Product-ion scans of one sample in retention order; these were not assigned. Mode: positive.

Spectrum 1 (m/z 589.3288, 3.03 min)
59.0618 / 38, 59.0856 / 1, 393.0852 / 1, 426.3231 / 2, 531.2622 / 1, 571.4652 / 1, 587.4355 / 2, 589.3270 / 100

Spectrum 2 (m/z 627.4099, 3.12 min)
59.0606 / 8, 165.0897 / 8, 166.0930 / 11, 219.1732 / 100, 431.4025 / 8, 432.3922 / 21, 433.3915 / 21, 434.3961 / 47, 444.3899 / 9, 567.1633 / 11
567.3780 / 21, 568.3647 / 19, 610.3977 / 10, 610.4238 / 8

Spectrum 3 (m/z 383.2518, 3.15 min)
301.1403 / 2, 323.2260 / 100, 341.2360 / 28, 359.2482 / 2, 383.2538 / 24

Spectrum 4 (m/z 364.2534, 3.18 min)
57.0710 / 4, 95.0849 / 4, 149.0240 / 5, 253.2540 / 11, 254.2556 / 7, 255.2594 / 18, 323.2266 / 100, 327.2875 / 4, 328.2959 / 5, 329.2959 / 96
341.2379 / 30, 347.3068 / 58, 359.2480 / 4, 364.2533 / 6

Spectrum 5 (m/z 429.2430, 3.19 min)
165.0901 / 14, 184.0702 / 4, 309.2454 / 3, 327.2483 / 2, 328.2233 / 4, 347.2933 / 5, 369.2679 / 3, 380.3255 / 5, 388.2181 / 3, 394.3697 / 2
411.3709 / 2, 411.3953 / 3, 412.3362 / 2, 429.2399 / 100

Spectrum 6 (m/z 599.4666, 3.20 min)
219.1732 / 15, 220.1769 / 17, 221.1793 / 6, 321.2361 / 1, 499.3753 / 1, 581.4554 / 3, 582.3834 / 2, 597.5339 / 1, 599.4652 / 100

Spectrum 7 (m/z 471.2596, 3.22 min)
59.0626 / 1, 164.9254 / 1, 183.1152 / 1, 310.2551 / 1, 323.2221 / 2, 339.2097 / 1, 390.3930 / 2, 413.2672 / 11, 418.3837 / 3, 421.3696 / 1
436.3828 / 3, 436.3982 / 1, 453.3994 / 1, 471.2563 / 100

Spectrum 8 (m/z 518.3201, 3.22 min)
104.1071 / 4, 146.9804 / 3, 159.0636 / 4, 313.2726 / 4, 338.2005 / 5, 339.1975 / 3, 381.2978 / 7, 458.3197 / 2, 459.2511 / 39, 483.3793 / 4
500.3536 / 5, 500.4555 / 5, 516.7239 / 4, 518.3229 / 100

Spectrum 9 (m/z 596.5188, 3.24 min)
219.1740 / 79, 319.2190 / 7, 405.3775 / 6, 461.4011 / 5, 489.0540 / 7, 525.4763 / 13, 536.2877 / 6, 543.4829 / 26, 560.4836 / 10, 561.4854 / 100
578.4887 / 8, 579.4962 / 57, 580.3719 / 9, 596.5197 / 23

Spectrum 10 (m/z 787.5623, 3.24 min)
184.0724 / 33, 185.0814 / 4, 309.2106 / 23, 327.2207 / 8, 383.2471 / 15, 401.2669 / 7, 443.2686 / 100, 443.3117 / 10, 635.4982 / 6, 653.5096 / 11
667.5183 / 13, 705.4644 / 5, 727.4624 / 23, 727.5401 / 42

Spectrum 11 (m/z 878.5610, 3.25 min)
177.0885 / 4, 184.0712 / 2, 185.0762 / 1, 309.2013 / 1, 679.3813 / 1, 695.4869 / 11, 793.5021 / 1, 818.4773 / 2, 819.4802 / 25, 860.5579 / 4
860.5941 / 2, 875.7152 / 1, 875.7487 / 1, 878.5533 / 100

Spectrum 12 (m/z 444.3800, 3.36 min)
59.0619 / 50, 199.1669 / 24, 310.2115 / 32, 311.2917 / 26, 323.2242 / 42, 324.2285 / 100, 325.3088 / 12, 341.2365 / 21, 342.2382 / 39, 384.2522 / 22
409.3721 / 14, 427.3389 / 17, 427.3798 / 23, 444.3776 / 38

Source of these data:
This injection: run type: pooled QC
Dataset: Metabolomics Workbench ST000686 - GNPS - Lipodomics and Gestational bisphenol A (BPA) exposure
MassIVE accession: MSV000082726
